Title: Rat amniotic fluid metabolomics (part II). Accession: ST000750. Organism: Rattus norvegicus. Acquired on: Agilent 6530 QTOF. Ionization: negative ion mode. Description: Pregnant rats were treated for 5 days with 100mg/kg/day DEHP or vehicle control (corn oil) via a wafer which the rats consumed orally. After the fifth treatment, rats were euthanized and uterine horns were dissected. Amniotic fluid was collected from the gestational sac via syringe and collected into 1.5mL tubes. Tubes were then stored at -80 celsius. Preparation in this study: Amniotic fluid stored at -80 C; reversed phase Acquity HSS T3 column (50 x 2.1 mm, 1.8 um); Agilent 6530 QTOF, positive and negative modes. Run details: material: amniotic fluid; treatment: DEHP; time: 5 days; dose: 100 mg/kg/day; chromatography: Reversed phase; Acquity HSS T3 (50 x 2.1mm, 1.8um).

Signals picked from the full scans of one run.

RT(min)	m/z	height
25.76	701.490	1.0e3
25.77	628.477	9.2e2
25.78	395.391	1.2e3
25.79	627.475	1.5e3
25.79	174.873	1.2e3
25.80	268.849	1.2e3
25.81	414.889	1.0e3
25.81	278.886	1.0e3
25.81	249.845	1.1e3
25.85	328.890	9.8e2
25.87	858.629	1.2e3
25.88	182.899	9.4e2
25.90	269.838	1.1e3
25.90	246.890	1.0e3
25.91	378.917	1.4e3
25.91	677.491	1.3e3
25.91	269.842	1.0e3
25.91	508.871	9.8e2
25.91	198.865	9.2e2
25.92	201.883	2.5e3
25.92	232.914	1.2e3
25.92	219.834	1.1e3
25.93	173.957	1.6e3
25.95	914.604	4.1e3
25.95	199.851	1.8e3
25.95	190.903	1.2e3
25.96	102.937	4.7e3
25.96	818.629	3.0e3
25.96	828.658	2.5e3
25.96	189.917	1.2e3
25.98	174.879	9.4e2
25.99	245.893	1.3e3
25.99	695.504	1.2e3
25.99	162.932	1.1e3
25.99	120.910	9.1e2
26.00	269.838	1.1e3
26.00	225.800	9.2e2
26.01	249.843	2.0e3
26.01	285.877	1.4e3
26.01	293.782	1.2e3
26.01	158.892	1.0e3
26.02	724.518	2.1e3
26.02	346.898	9.5e2
26.03	653.492	1.5e3
26.03	628.546	1.1e3
26.05	260.901	1.6e3
26.06	293.782	1.1e3
26.07	854.673	2.8e3
26.07	285.881	1.1e3
26.08	844.646	3.9e3
26.09	289.831	1.1e3
26.10	778.576	3.4e3
26.11	728.559	2.3e3
26.11	352.917	9.4e2
26.12	197.811	1.6e3
26.12	219.836	1.3e3
26.12	207.920	1.1e3
26.14	259.871	1.8e3
26.14	857.674	1.2e3
26.14	270.850	9.7e2
26.15	857.682	1.3e3
26.15	189.916	1.0e3
26.16	201.883	2.7e3
26.16	132.874	2.2e3
26.16	268.853	9.9e2
26.16	195.851	9.6e2
26.18	183.856	2.2e3
26.18	328.890	1.1e3
26.18	508.875	9.5e2
26.19	885.560	1.1e3
26.21	287.836	1.6e3
26.21	231.871	1.4e3
26.21	137.895	9.2e2
26.21	222.840	1.1e3
26.21	184.906	1.0e3
26.22	291.792	9.8e2
26.22	271.837	9.4e2
26.23	230.870	4.9e3
26.25	284.878	4.3e3
26.25	232.914	1.5e3
26.25	885.548	1.4e3
26.25	245.892	1.3e3
26.25	298.859	1.1e3
26.26	285.877	1.3e3
26.26	158.893	9.2e2
26.27	372.901	1.5e3
26.28	219.837	1.2e3
26.29	251.842	1.1e3
26.30	285.880	1.2e3
26.32	195.849	1.2e3
26.33	271.837	1.1e3
26.34	269.841	1.1e3
26.36	889.618	1.1e3
26.36	899.649	3.0e3
26.36	821.632	2.9e3
26.36	917.609	1.6e3
26.36	260.903	1.5e3
26.36	189.917	1.2e3
26.36	184.904	1.0e3
26.37	967.634	1.1e3
